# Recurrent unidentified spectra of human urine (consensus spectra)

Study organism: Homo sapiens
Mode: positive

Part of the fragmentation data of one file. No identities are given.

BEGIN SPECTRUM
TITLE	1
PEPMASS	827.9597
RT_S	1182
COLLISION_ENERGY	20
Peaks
  70.065 0.05
  86.096 0.04
  127.087 0.04
  133.086 0.04
  155.082 0.10
  229.155 1.00
  230.158 0.06
  286.176 0.68
  287.180 0.06
  313.151 0.09
  331.161 0.08
  399.260 0.12
  444.246 0.05
  513.303 0.06
END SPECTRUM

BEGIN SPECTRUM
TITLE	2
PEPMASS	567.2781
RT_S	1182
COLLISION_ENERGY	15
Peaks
  391.246 0.82
  567.278 1.00
END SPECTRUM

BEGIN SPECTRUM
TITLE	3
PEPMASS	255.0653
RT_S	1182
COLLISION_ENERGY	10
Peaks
  255.065 1.00
  255.211 0.02
END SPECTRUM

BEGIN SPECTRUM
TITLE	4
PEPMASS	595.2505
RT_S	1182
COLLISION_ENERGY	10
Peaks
  180.102 0.19
  293.186 0.11
  305.186 0.46
  419.218 1.00
  595.250 0.15
END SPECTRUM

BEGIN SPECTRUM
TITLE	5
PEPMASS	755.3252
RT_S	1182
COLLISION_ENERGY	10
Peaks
  416.229 0.12
  466.234 1.00
  579.293 0.18
  642.266 0.69
END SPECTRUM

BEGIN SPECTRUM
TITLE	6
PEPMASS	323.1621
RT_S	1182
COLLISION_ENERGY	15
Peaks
  168.102 0.06
  182.118 0.06
  277.096 0.01
  323.162 1.00
END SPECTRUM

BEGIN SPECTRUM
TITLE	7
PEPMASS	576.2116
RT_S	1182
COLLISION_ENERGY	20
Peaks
  204.087 0.16
  405.159 0.05
  419.174 0.07
  431.175 0.09
  433.153 0.07
  437.185 0.07
  447.169 0.24
  465.180 0.05
  475.164 1.00
  493.175 0.23
  517.175 0.04
  535.186 0.27
  553.196 0.14
  571.207 0.05
END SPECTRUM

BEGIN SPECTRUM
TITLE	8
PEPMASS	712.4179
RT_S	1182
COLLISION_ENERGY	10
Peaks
  213.160 0.05
  229.155 0.68
  230.158 0.04
  286.176 0.97
  287.180 0.07
  399.260 0.25
  513.304 0.12
  712.417 1.00
END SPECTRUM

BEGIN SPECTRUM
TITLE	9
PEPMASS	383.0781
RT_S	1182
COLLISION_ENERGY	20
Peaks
  202.004 0.05
  207.065 0.13
  252.056 0.11
  280.051 0.30
  296.046 0.32
  298.062 0.46
  323.081 0.23
  324.041 0.17
  340.036 0.10
  341.091 0.23
  342.052 0.89
  358.046 0.11
  360.062 1.00
  360.157 0.05
END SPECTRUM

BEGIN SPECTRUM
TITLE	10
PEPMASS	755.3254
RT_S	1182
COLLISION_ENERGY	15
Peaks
  416.230 0.09
  466.234 1.00
  642.266 0.53
END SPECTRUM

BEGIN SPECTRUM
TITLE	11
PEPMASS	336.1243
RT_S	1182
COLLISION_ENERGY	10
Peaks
  295.122 0.01
  313.132 0.02
  336.124 1.00
END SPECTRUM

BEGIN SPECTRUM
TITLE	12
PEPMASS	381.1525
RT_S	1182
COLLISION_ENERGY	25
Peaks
  85.029 0.03
  141.018 0.06
  159.116 0.12
  177.127 1.00
END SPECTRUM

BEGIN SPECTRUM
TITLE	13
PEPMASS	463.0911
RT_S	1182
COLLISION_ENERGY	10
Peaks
  287.059 0.07
  463.091 1.00
END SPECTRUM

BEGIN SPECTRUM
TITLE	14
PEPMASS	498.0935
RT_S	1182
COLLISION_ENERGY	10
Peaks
  321.064 0.01
  322.066 0.02
  322.113 0.01
  322.202 0.06
  339.075 0.01
  340.074 0.05
  396.066 0.01
  498.095 1.00
END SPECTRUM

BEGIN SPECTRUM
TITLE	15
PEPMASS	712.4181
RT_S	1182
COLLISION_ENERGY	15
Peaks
  155.082 0.04
  185.165 0.08
  213.160 0.11
  229.155 1.00
  230.158 0.06
  286.177 0.92
  287.180 0.08
  399.260 0.21
  513.304 0.12
  712.417 0.18
END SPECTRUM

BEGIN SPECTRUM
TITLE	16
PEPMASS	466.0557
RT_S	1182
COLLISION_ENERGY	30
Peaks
  202.043 0.20
  220.054 0.17
  246.033 0.12
  248.049 0.16
  263.036 0.17
  289.105 0.12
  291.031 0.24
  291.156 0.21
  292.039 0.10
  299.139 0.18
  305.047 0.38
  333.042 0.10
  343.165 1.00
  344.171 0.16
END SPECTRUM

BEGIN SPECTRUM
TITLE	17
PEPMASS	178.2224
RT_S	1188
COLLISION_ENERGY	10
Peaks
  72.961 0.25
  88.021 0.31
  90.972 0.24
  114.037 0.34
  132.089 0.22
  137.964 0.58
  150.037 0.94
  154.936 0.29
  154.990 0.26
  155.001 0.21
  155.975 1.00
  160.120 0.29
END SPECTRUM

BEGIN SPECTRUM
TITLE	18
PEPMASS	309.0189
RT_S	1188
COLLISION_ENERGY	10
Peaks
  130.049 0.17
  181.016 0.09
  199.026 0.12
  199.074 0.09
  217.084 0.13
  227.068 0.09
  231.100 0.10
  244.977 0.22
  259.095 0.11
  262.987 1.00
  280.998 0.50
  286.003 0.25
  291.120 0.25
  304.014 0.08
END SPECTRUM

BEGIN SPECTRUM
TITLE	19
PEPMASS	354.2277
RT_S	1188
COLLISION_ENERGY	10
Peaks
  164.037 0.01
  178.225 0.01
  308.901 0.01
  313.016 0.01
  313.095 0.02
  313.132 0.10
  313.905 0.01
  331.026 0.02
  331.106 0.02
  331.142 0.09
  331.178 0.01
  331.916 0.04
  336.253 0.05
  354.227 1.00
END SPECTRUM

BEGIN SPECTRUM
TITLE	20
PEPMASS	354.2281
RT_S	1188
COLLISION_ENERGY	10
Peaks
  145.050 0.01
  313.096 0.01
  313.133 0.02
  319.242 0.01
  331.026 0.01
  331.107 0.01
  331.142 0.02
  331.917 0.02
  336.254 0.02
  337.253 0.06
  354.227 1.00
END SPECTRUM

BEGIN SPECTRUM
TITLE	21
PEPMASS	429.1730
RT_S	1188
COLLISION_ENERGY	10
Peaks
  235.133 0.03
  253.141 0.17
  254.144 0.01
  335.237 0.01
  353.248 0.02
  387.133 0.05
  388.136 0.02
  405.143 0.05
  406.146 0.02
  410.269 0.01
  411.165 0.01
  412.165 0.02
  412.284 0.01
  429.173 1.00
END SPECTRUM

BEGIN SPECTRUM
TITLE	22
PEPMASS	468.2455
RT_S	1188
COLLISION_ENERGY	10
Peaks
  239.164 0.19
  253.038 0.05
  257.175 0.65
  275.092 0.06
  275.186 0.97
  276.761 0.05
  292.156 0.08
  343.167 0.06
  345.111 0.05
  427.128 0.10
  432.068 0.06
  433.210 0.05
  442.241 0.05
  468.251 1.00
END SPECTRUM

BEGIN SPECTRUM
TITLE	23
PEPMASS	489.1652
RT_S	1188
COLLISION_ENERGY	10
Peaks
  253.143 0.02
  278.148 0.01
  295.169 0.02
  312.991 0.02
  313.133 0.13
  313.181 0.05
  331.143 0.07
  429.178 0.01
  443.083 0.03
  448.116 0.04
  448.188 0.03
  466.129 0.01
  480.801 0.02
  489.166 1.00
END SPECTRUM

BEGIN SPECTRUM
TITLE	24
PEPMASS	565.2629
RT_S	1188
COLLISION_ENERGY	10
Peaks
  80.959 0.04
  186.004 0.04
  191.085 0.04
  274.772 0.04
  358.685 0.04
  378.258 0.04
  389.230 0.19
  413.198 0.04
  426.263 0.04
  444.275 0.18
  462.358 0.04
  467.809 0.04
  487.553 0.05
  565.258 1.00
END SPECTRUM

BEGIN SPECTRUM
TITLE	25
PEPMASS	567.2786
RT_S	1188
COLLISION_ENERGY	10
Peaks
  98.064 0.02
  178.791 0.01
  221.265 0.02
  252.731 0.02
  254.102 0.02
  295.356 0.02
  391.033 0.02
  391.246 0.18
  391.289 0.02
  470.045 0.02
  477.394 0.02
  482.022 0.02
  567.279 1.00
END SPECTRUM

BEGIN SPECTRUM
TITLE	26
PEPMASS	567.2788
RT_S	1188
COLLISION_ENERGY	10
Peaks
  51.930 0.02
  58.894 0.02
  138.953 0.02
  159.032 0.04
  281.177 0.04
  357.928 0.04
  373.231 0.04
  391.023 0.08
  391.246 0.16
  418.085 0.04
  567.280 1.00
END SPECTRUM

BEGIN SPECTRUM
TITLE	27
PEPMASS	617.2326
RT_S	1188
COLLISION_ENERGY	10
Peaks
  89.033 0.02
  114.066 0.05
  163.809 0.02
  183.001 0.02
  203.814 0.02
  213.936 0.03
  252.126 0.03
  303.691 0.03
  321.267 0.03
  335.188 0.02
  441.199 0.08
  520.876 0.02
  576.023 0.03
  617.233 1.00
END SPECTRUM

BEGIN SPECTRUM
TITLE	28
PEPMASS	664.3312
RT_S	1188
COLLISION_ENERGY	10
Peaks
  101.021 0.03
  136.945 0.03
  137.977 0.03
  166.882 0.02
  238.825 0.03
  309.225 0.03
  383.054 0.03
  488.299 0.27
  492.677 0.03
  519.206 0.03
  576.528 0.03
  584.591 0.03
  650.417 0.03
  664.330 1.00
END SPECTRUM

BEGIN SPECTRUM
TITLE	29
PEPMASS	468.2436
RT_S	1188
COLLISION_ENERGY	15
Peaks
  221.154 0.15
  239.165 0.41
  257.175 1.00
  275.186 0.50
  292.118 0.11
  292.159 0.03
  344.173 0.03
  427.129 0.03
  468.250 0.54
END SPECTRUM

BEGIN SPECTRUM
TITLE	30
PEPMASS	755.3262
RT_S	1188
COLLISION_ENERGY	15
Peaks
  389.065 0.13
  416.229 0.07
  466.234 1.00
  642.266 0.57
END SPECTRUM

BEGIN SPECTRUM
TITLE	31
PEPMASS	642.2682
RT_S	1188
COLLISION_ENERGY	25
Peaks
  114.066 0.06
  341.150 1.00
  466.234 0.67
  517.183 0.15
END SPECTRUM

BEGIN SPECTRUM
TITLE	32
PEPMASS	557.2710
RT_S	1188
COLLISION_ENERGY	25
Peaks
  61.040 0.07
  114.066 0.03
  227.143 0.06
  245.154 0.03
  257.190 0.39
  285.185 0.27
  303.196 1.00
  321.205 0.08
  381.094 0.07
  381.130 0.08
  381.260 0.07
END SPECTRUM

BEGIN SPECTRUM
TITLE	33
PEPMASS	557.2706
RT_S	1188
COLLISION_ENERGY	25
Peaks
  61.040 0.04
  227.143 0.04
  239.179 0.03
  257.190 0.35
  272.752 0.03
  274.700 0.03
  285.185 0.25
  303.195 1.00
  321.206 0.09
  329.154 0.03
  381.095 0.05
  381.132 0.07
  381.224 0.05
  381.260 0.12
END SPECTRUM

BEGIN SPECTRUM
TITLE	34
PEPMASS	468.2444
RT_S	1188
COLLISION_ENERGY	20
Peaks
  139.076 0.04
  221.154 0.51
  239.165 0.71
  257.175 1.00
  275.186 0.15
  292.118 0.33
  292.160 0.08
  292.192 0.04
  293.173 0.04
  309.101 0.07
  310.104 0.12
  343.165 0.06
  344.174 0.27
  468.250 0.69
END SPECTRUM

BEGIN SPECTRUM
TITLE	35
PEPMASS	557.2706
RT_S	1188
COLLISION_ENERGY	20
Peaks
  114.066 0.08
  202.949 0.06
  247.073 0.06
  257.190 0.13
  285.185 0.10
  303.196 1.00
  321.206 0.28
  381.095 0.69
  381.131 0.14
  381.224 0.07
  381.261 0.11
  439.873 0.06
  457.007 0.06
  459.528 0.06
END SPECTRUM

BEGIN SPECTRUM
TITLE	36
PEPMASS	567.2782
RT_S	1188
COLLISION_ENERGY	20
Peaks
  178.227 0.08
  180.110 0.03
  278.176 0.03
  381.052 0.03
  391.036 0.09
  391.210 0.07
  391.246 1.00
  392.020 0.03
  409.049 0.05
  507.225 0.03
  567.279 0.34
END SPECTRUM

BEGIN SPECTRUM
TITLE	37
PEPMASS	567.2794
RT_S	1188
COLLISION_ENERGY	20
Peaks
  391.022 0.12
  391.215 0.03
  391.246 1.00
  392.023 0.06
  428.068 0.03
  567.280 0.42
END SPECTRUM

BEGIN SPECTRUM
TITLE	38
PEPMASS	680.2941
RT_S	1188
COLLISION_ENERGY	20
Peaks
  89.060 0.04
  133.086 0.04
  277.924 0.05
  504.264 1.00
  680.295 0.10
END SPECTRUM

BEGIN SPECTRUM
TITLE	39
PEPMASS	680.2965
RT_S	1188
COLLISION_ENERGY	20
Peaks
  178.226 0.04
  504.265 1.00
  680.299 0.11
END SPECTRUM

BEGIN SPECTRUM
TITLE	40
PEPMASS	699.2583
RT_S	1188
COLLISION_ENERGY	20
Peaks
  178.226 0.05
  217.996 0.06
  278.017 0.10
  283.242 0.32
  357.974 0.30
  358.012 0.14
  375.985 1.00
  505.224 0.11
  522.235 0.03
  523.235 0.79
  640.247 0.04
  658.210 0.10
END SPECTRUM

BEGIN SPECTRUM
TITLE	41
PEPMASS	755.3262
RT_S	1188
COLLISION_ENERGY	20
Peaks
  416.229 0.04
  466.234 1.00
  517.184 0.06
  642.267 0.35
END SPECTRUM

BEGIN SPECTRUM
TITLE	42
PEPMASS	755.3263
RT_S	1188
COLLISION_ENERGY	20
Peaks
  341.150 0.06
  389.065 0.27
  416.230 0.04
  466.234 1.00
  517.182 0.06
  642.268 0.35
END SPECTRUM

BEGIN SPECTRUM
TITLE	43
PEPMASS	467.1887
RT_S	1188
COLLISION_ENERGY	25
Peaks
  237.148 0.04
  247.064 0.03
  265.075 0.08
  291.031 0.03
  291.054 0.05
  291.120 0.06
  291.156 0.64
  292.117 0.07
  292.159 0.06
  305.047 0.04
  309.065 0.06
  343.164 0.08
  344.172 0.10
  467.189 1.00
END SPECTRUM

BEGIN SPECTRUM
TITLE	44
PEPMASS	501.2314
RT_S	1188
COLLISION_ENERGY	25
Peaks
  307.189 0.04
  325.106 0.04
  325.142 0.03
  325.163 0.05
  325.199 1.00
  501.230 0.06
END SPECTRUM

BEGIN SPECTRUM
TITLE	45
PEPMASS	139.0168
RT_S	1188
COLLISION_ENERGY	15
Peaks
  56.965 1.00
  97.991 0.06
  98.984 0.05
  116.971 0.05
  122.059 0.07
END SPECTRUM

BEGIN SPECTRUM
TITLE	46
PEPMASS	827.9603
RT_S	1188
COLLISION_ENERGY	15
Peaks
  155.081 0.04
  178.226 0.06
  229.155 0.90
  230.158 0.04
  286.176 1.00
  287.180 0.08
  313.151 0.04
  399.260 0.20
  400.264 0.05
  444.246 0.04
  449.345 0.03
  513.305 0.12
  566.345 0.04
  827.956 0.17
END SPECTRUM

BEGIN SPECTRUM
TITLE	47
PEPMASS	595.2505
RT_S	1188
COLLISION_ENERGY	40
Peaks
  168.102 0.04
  180.102 1.00
END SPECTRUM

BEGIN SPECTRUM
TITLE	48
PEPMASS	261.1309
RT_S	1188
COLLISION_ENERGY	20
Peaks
  261.131 1.00
END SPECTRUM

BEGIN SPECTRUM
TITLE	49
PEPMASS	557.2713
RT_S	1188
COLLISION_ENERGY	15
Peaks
  257.189 0.06
  285.185 0.06
  303.196 1.00
  321.206 0.49
  479.227 0.05
  497.236 0.03
END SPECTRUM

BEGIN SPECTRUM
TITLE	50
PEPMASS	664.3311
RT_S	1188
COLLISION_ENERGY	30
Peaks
  89.060 0.04
  266.014 0.03
  413.266 0.07
  470.286 0.10
  488.298 1.00
END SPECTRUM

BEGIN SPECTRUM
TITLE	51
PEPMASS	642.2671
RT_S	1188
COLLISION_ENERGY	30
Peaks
  341.150 1.00
  466.234 0.23
  517.182 0.03
END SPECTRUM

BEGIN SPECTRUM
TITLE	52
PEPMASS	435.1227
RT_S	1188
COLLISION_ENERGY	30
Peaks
  167.084 0.24
  168.088 0.25
  169.091 0.12
  259.092 1.00
  389.117 0.05
  417.113 0.04
  435.123 0.44
END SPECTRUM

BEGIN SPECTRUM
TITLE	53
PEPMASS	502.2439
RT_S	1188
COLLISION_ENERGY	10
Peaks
  326.212 0.06
  502.243 1.00
END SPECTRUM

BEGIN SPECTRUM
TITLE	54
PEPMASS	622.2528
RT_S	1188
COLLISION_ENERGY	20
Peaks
  423.205 0.07
  433.190 0.04
  441.215 0.04
  451.201 0.13
  465.216 0.26
  477.216 0.26
  479.196 0.06
  493.211 0.16
  505.211 0.09
  521.206 0.66
  539.217 0.18
  563.216 0.16
  581.227 0.51
  599.237 1.00
END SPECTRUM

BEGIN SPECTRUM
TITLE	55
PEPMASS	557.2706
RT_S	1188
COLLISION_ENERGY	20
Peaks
  61.040 0.03
  257.190 0.15
  285.185 0.12
  303.196 1.00
  321.206 0.23
  381.132 0.03
END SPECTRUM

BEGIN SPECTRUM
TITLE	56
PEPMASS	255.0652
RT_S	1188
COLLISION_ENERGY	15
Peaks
  255.065 1.00
  255.211 0.01
END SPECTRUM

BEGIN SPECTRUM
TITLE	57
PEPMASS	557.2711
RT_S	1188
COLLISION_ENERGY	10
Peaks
  257.191 0.04
  285.186 0.04
  303.196 1.00
  321.206 0.92
  479.228 0.22
  497.238 0.40
END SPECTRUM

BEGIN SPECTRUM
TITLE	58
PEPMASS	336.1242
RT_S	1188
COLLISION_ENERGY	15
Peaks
  152.032 0.02
  295.122 0.01
  313.132 0.02
  336.124 1.00
END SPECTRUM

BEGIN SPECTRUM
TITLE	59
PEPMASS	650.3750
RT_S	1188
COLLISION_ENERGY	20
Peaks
  474.343 1.00
  650.375 0.46
END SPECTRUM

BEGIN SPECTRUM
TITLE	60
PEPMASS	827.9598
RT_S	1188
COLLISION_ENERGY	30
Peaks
  70.063 0.31
  72.079 0.12
  86.095 0.15
  127.085 0.17
  155.080 0.23
  214.081 0.11
  229.153 1.00
  230.157 0.07
  232.091 0.13
  285.154 0.09
  286.175 0.30
  303.165 0.06
  313.149 0.15
  331.160 0.09
END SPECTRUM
